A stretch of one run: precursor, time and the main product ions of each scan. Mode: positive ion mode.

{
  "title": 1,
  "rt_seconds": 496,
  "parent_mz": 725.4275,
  "masses": [224.238, 599.508, 725.428, 120.082, 225.241, 570.260, 269.259, 600.506, 279.244, 282.111, 397.283, 417.174, 148.999, 258.219, 723.490, 697.433, 601.511, 597.473, 156.178, 337.276, 612.338, 137.134],
  "heights": [100, 25, 24, 21, 16, 15, 15, 14, 13, 10, 10, 9, 8, 8, 7, 7, 6, 6, 5, 5, 5, 5]
}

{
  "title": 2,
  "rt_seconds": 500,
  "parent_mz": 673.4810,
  "masses": [575.504, 576.508, 577.511, 263.233, 239.236, 313.271, 155.008],
  "heights": [100, 42, 13, 10, 9, 6, 6]
}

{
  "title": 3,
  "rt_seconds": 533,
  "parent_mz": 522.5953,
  "masses": [522.598, 520.585],
  "heights": [100, 6]
}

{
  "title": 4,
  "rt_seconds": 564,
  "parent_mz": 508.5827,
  "masses": [508.580, 507.311],
  "heights": [100, 2]
}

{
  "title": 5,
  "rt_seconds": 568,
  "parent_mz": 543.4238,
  "masses": [543.421, 543.294],
  "heights": [100, 4]
}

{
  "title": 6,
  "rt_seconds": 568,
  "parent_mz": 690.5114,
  "masses": [690.521, 575.501, 597.489, 576.507, 239.236, 263.232, 175.139, 123.116, 549.499, 120.967],
  "heights": [100, 71, 35, 23, 11, 10, 9, 8, 8, 7]
}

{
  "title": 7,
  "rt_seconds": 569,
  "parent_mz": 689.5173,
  "masses": [689.517, 575.503, 576.507, 313.276],
  "heights": [100, 35, 11, 3]
}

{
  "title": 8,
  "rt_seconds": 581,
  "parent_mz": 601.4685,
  "masses": [601.464, 599.430, 599.505, 263.241],
  "heights": [100, 23, 8, 3]
}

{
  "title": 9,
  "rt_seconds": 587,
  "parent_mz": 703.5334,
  "masses": [703.533, 575.503, 576.507, 574.493, 577.510, 313.273, 183.043, 337.276, 602.523, 239.239, 263.236, 109.102, 603.530, 135.117, 123.116, 155.009, 314.281, 576.449, 578.522, 573.484, 107.088, 261.222],
  "heights": [100, 84, 37, 13, 10, 10, 9, 8, 7, 7, 6, 5, 5, 4, 4, 4, 3, 3, 3, 3, 3, 3]
}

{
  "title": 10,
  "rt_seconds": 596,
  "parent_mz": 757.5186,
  "masses": [184.074, 757.517, 575.506, 599.503, 629.525, 389.245, 175.138, 563.381, 613.521, 630.519, 505.337, 317.247, 185.079, 257.243, 573.455, 148.993],
  "heights": [100, 95, 8, 6, 5, 4, 4, 4, 3, 3, 3, 3, 3, 3, 3, 3]
}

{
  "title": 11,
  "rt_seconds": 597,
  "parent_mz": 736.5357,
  "masses": [736.534, 575.504, 184.074, 613.513, 599.505, 115.073, 282.284, 117.091, 614.499, 576.491, 108.086, 474.377],
  "heights": [100, 5, 3, 2, 2, 2, 2, 2, 2, 1, 1, 1]
}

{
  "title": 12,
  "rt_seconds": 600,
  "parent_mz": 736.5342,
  "masses": [736.533, 184.075, 575.508, 89.062, 599.504, 482.305, 345.161, 576.512, 474.380],
  "heights": [100, 2, 1, 1, 1, 1, 1, 1, 1]
}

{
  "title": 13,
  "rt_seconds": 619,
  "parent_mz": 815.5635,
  "masses": [815.560, 184.074, 563.373, 629.547, 737.512, 117.095, 157.106, 679.456, 186.121, 795.546, 813.510, 337.109, 447.299, 389.254, 621.416, 313.198, 175.134],
  "heights": [100, 8, 5, 5, 3, 3, 3, 3, 3, 2, 2, 2, 2, 2, 2, 2, 2]
}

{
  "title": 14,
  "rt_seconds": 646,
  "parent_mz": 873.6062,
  "masses": [873.603, 447.296, 186.122, 679.449, 621.425, 575.498, 429.272, 505.333, 597.496, 622.428, 93.071, 117.091, 389.254, 738.503, 795.533, 737.513, 255.162, 448.294],
  "heights": [100, 5, 4, 3, 3, 3, 3, 3, 3, 3, 3, 3, 3, 3, 2, 2, 2, 2]
}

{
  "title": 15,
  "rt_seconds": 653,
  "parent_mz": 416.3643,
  "masses": [151.076, 150.068, 416.366, 152.081, 191.106, 205.125, 177.091, 389.085, 163.112, 164.080, 192.110, 123.076, 122.070, 153.080],
  "heights": [100, 22, 20, 15, 13, 5, 4, 3, 3, 3, 3, 2, 2, 2]
}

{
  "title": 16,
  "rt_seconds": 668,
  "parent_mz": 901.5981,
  "masses": [901.596, 899.616, 591.372, 649.421, 899.125, 575.504, 707.453, 708.456, 533.329, 87.046, 229.145, 549.487, 823.539, 145.086, 475.287, 765.485, 417.248, 476.297, 359.202, 766.507, 337.164],
  "heights": [100, 9, 6, 6, 5, 5, 5, 4, 4, 4, 4, 4, 3, 3, 3, 3, 3, 3, 3, 3, 3]
}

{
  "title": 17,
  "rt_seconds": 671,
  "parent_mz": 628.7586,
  "masses": [628.757, 409.272, 447.298, 563.376, 622.423, 525.347, 438.270, 621.419, 313.197],
  "heights": [100, 5, 5, 4, 3, 3, 3, 3, 3]
}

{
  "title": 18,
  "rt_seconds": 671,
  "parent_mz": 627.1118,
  "masses": [624.034, 542.013, 623.038, 409.267, 625.039, 447.293, 624.431, 560.025, 563.374],
  "heights": [100, 20, 12, 10, 9, 8, 7, 7, 6]
}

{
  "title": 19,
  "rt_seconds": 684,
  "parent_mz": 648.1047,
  "masses": [648.106, 496.329, 389.250, 371.244, 467.304, 563.376, 447.289, 337.107, 313.195],
  "heights": [100, 5, 5, 5, 4, 4, 3, 3, 3]
}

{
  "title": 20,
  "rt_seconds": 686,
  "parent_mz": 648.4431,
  "masses": [648.438, 447.292, 438.287, 505.332, 467.307, 563.379, 389.249, 554.368, 621.409],
  "heights": [100, 5, 4, 4, 3, 3, 2, 2, 2]
}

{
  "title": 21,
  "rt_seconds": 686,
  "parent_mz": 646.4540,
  "masses": [505.327, 447.297, 467.310, 389.246, 331.204, 525.349, 445.280],
  "heights": [100, 90, 89, 64, 57, 56, 55]
}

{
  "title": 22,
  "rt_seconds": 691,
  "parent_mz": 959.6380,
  "masses": [959.639, 957.667, 881.594, 765.477, 957.164, 206.137, 649.421, 99.081, 533.325, 200.121],
  "heights": [100, 8, 8, 5, 5, 5, 5, 5, 5, 5]
}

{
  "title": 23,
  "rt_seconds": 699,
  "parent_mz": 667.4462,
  "masses": [667.451, 568.369, 496.323, 417.248, 157.121, 341.194],
  "heights": [100, 6, 6, 5, 5, 4]
}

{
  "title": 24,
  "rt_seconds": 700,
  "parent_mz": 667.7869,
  "masses": [667.785, 175.135, 87.046, 467.299, 380.242, 117.092, 621.413, 409.770],
  "heights": [100, 7, 5, 5, 4, 4, 4, 4]
}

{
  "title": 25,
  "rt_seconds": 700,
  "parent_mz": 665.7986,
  "masses": [651.763, 649.414, 417.249, 467.818, 652.107, 365.221, 475.280, 447.305, 663.458, 467.312, 496.330, 591.360],
  "heights": [100, 94, 74, 69, 67, 67, 67, 63, 62, 59, 59, 59]
}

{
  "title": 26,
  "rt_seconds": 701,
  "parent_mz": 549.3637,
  "masses": [547.376, 81.072],
  "heights": [100, 83]
}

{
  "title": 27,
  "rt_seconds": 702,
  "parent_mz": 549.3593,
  "masses": [270.279],
  "heights": [100]
}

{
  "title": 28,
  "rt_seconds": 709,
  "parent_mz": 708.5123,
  "masses": [607.391, 551.328, 663.455, 495.268, 664.456, 608.394, 552.332, 496.270, 439.199, 665.458, 609.396, 553.333, 497.270, 440.212, 664.380, 708.513, 495.182, 441.226],
  "heights": [100, 90, 89, 73, 46, 45, 34, 16, 12, 8, 7, 6, 4, 3, 3, 3, 2, 2]
}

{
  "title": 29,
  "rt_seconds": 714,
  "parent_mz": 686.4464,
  "masses": [686.451, 670.791, 591.367, 683.450],
  "heights": [100, 8, 5, 4]
}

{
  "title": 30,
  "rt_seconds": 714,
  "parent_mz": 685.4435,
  "masses": [685.435, 671.118, 670.781, 591.380, 452.280, 481.818, 359.197, 683.444, 438.787],
  "heights": [100, 20, 14, 12, 12, 10, 10, 10, 9]
}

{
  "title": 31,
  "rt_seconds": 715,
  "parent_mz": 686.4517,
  "masses": [686.451, 671.123, 481.302, 533.327, 670.773, 417.248, 683.429, 452.289, 649.418, 671.446, 510.320, 371.237],
  "heights": [100, 11, 8, 7, 7, 7, 6, 6, 5, 5, 5, 4]
}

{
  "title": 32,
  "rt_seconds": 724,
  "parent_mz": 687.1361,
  "masses": [687.132, 685.432, 496.328, 616.501, 438.787, 467.308, 525.348, 389.259, 380.251],
  "heights": [100, 11, 5, 5, 5, 4, 3, 3, 3]
}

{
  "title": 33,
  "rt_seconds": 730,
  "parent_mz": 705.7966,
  "masses": [705.795, 641.509, 690.128, 394.235, 534.333, 642.521, 690.800, 591.376, 533.328, 703.550, 691.110, 452.286, 568.372, 475.294, 87.047],
  "heights": [100, 33, 12, 10, 8, 8, 7, 7, 7, 7, 6, 6, 6, 6, 5]
}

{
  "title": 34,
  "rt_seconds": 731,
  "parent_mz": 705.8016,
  "masses": [705.797, 641.507, 690.460, 475.277, 394.242, 417.248, 510.329, 149.001],
  "heights": [100, 15, 11, 8, 7, 6, 6, 5]
}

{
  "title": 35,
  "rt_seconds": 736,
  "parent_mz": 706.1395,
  "masses": [706.143, 417.241, 467.313, 554.376, 634.198, 641.506],
  "heights": [100, 8, 8, 6, 6, 5]
}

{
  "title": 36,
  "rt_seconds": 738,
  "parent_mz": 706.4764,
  "masses": [706.484, 525.364],
  "heights": [100, 6]
}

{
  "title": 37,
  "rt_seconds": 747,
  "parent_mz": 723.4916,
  "masses": [723.484, 148.996, 597.490, 575.505, 721.470, 417.259, 685.433, 533.320, 720.459, 720.607, 452.291, 598.482, 423.771, 649.426, 601.523, 710.146, 709.809],
  "heights": [100, 78, 61, 60, 51, 28, 27, 25, 24, 24, 23, 23, 23, 22, 20, 20, 20]
}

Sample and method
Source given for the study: food metagenome
Acquired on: maXis
This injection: food category: food_source_plant; setting: solid material, frozen; method: C18 reverse phase UHPLC, ESI positive, Bruker maXis impact HD; extract: ethanol-water (19:1); material: Orange_peel
Project: GFOP - Food - Beverage - Data set 1
Keywords: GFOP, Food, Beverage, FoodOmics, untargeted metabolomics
